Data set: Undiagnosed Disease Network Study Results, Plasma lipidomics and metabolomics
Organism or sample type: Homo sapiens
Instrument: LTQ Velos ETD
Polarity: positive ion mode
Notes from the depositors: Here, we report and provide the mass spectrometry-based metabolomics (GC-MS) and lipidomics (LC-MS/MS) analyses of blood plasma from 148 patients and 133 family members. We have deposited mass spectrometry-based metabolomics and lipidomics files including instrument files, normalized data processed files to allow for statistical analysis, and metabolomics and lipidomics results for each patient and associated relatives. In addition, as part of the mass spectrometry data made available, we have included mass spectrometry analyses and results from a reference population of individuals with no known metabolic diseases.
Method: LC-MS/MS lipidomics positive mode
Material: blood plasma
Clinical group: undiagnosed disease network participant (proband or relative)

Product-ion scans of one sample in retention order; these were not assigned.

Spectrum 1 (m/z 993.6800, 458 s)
104.1068(626) 105.1101(115) 184.0732(999) 185.0768(193) 186.0777(68) 478.3290(75) 479.3325(105) 480.3359(72) 496.3396(423) 497.3429(590) 498.3457(400)

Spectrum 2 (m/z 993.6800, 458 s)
478.3637(149) 479.3662(182) 480.3646(112) 496.3690(722) 497.3870(999) 498.3546(680) 510.3741(49) 511.3734(86) 512.4088(52) 599.4857(212) 600.5176(381) 601.4774(310)

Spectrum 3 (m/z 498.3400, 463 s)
104.1068(448) 105.1101(142) 184.0733(999) 185.0769(406) 186.0777(289) 480.3359(118) 498.3460(318)

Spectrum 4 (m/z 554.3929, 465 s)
255.2246(218) 496.3380(232) 536.4542(68) 537.3865(999) 554.3885(54)

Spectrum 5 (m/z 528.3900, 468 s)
104.1069(429) 184.0733(999) 510.3834(123) 528.3938(482)

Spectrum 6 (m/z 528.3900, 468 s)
184.0474(225) 510.3925(180) 511.3959(999)

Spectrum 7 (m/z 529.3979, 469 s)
104.1068(401) 105.1101(87) 184.0733(999) 185.0770(229) 512.3924(124)

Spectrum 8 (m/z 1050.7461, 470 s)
104.1069(576) 184.0734(999) 258.1100(32) 504.3449(95) 511.3893(99) 522.3557(501) 529.3996(516)

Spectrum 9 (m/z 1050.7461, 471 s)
504.3197(150) 511.3306(156) 522.2872(999) 528.6169(49) 529.3361(981) 536.3412(66) 543.3727(61) 625.4325(324) 632.4576(312)

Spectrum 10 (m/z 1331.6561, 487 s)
552.5198(220) 695.3216(240) 714.4225(167) 866.5490(118) 961.3099(120) 989.6666(153) 1013.0262(200) 1028.8007(212) 1031.7258(246) 1039.0253(182) 1246.7191(116) 1295.6849(124) 1313.6321(200) 1331.6682(999)

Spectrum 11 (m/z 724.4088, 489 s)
131.1281(61) 163.9008(68) 243.0940(68) 274.0967(71) 353.3155(65) 387.2009(62) 419.8518(69) 459.4872(79) 525.1964(117) 526.1663(111) 581.2421(999) 637.3049(415) 672.0911(80) 681.5128(66)

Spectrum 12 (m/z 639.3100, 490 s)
393.0862(51) 394.0894(80) 395.0918(80) 526.1837(132) 527.1861(308) 582.2464(213) 583.2491(999) 639.3118(146)
